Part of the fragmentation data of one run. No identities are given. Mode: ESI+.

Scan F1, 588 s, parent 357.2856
productMz: 81.069; h: 8200,
productMz: 83.086; h: 5201,
productMz: 109.102; h: 6803,
productMz: 121.098; h: 6602,
productMz: 122.104; h: 5000,
productMz: 129.068; h: 6002,
productMz: 133.100; h: 5000,
productMz: 134.110; h: 6602,
productMz: 148.119; h: 5201,
productMz: 149.094; h: 6803,
productMz: 171.110; h: 6002,
productMz: 173.129; h: 5402,
productMz: 177.128; h: 4802,
productMz: 177.166; h: 10000,
productMz: 187.148; h: 7798,
productMz: 195.140; h: 5801,
productMz: 196.140; h: 6401,
productMz: 201.156; h: 6002,
productMz: 211.149; h: 5600,
productMz: 221.151; h: 4802,
productMz: 230.136; h: 5000,
productMz: 243.210; h: 7001

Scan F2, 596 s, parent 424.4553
productMz: 165.084; h: 568,
productMz: 172.165; h: 524,
productMz: 200.203; h: 851,
productMz: 203.215; h: 917,
productMz: 228.231; h: 502,
productMz: 256.269; h: 677,
productMz: 422.381; h: 699,
productMz: 424.451; h: 10000

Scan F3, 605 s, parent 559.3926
productMz: 87.043; h: 9839,
productMz: 119.078; h: 3065,
productMz: 124.087; h: 3387,
productMz: 135.116; h: 4194,
productMz: 165.092; h: 4355,
productMz: 198.139; h: 3710,
productMz: 202.104; h: 5323,
productMz: 203.132; h: 3548,
productMz: 257.234; h: 3871,
productMz: 369.309; h: 4355,
productMz: 515.322; h: 2903,
productMz: 557.284; h: 2581,
productMz: 557.377; h: 10000,
productMz: 557.414; h: 3871

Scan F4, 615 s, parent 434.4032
productMz: 81.071; h: 2318,
productMz: 85.025; h: 10000,
productMz: 125.131; h: 2899,
productMz: 165.127; h: 3044,
productMz: 167.138; h: 2463,
productMz: 254.187; h: 3622,
productMz: 432.157; h: 3189

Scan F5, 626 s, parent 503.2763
productMz: 457.279; h: 692,
productMz: 488.400; h: 778,
productMz: 500.420; h: 605,
productMz: 501.285; h: 750,
productMz: 503.282; h: 10000

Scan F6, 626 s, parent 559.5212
productMz: 87.043; h: 573,
productMz: 291.245; h: 511,
productMz: 367.134; h: 450,
productMz: 399.911; h: 511,
productMz: 458.282; h: 429,
productMz: 512.445; h: 429,
productMz: 515.319; h: 552,
productMz: 541.406; h: 388,
productMz: 559.520; h: 10000

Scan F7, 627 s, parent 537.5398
productMz: 107.090; h: 1833,
productMz: 281.296; h: 3472,
productMz: 282.282; h: 10000,
productMz: 283.285; h: 2617,
productMz: 333.262; h: 538,
productMz: 537.537; h: 7090

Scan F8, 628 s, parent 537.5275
productMz: 173.134; h: 411,
productMz: 207.122; h: 874,
productMz: 281.293; h: 1543,
productMz: 282.280; h: 10000,
productMz: 283.279; h: 540,
productMz: 299.270; h: 488,
productMz: 299.303; h: 2339,
productMz: 310.324; h: 488,
productMz: 411.227; h: 745,
productMz: 535.435; h: 411

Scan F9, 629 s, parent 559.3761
productMz: 141.051; h: 965,
productMz: 165.088; h: 889,
productMz: 216.134; h: 850,
productMz: 313.159; h: 1506,
productMz: 503.283; h: 965,
productMz: 515.745; h: 1506,
productMz: 542.445; h: 927,
productMz: 559.383; h: 10000

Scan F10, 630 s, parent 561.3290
productMz: 134.102; h: 503,
productMz: 161.120; h: 451,
productMz: 275.191; h: 589,
productMz: 457.274; h: 728,
productMz: 513.365; h: 312,
productMz: 542.414; h: 589,
productMz: 558.441; h: 312,
productMz: 559.385; h: 5024,
productMz: 559.519; h: 10000,
productMz: 561.332; h: 4419

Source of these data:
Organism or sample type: Homo sapiens
Mass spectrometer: maXis impact HD
Preparation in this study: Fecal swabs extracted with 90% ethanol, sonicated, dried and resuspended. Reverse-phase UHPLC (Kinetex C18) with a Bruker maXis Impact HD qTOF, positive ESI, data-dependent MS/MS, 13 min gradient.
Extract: 90% ethanol-water
Method: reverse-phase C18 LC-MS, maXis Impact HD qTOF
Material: stool (fecal swab)
Title: American Gut Phase 1 - Metabolomics
MassIVE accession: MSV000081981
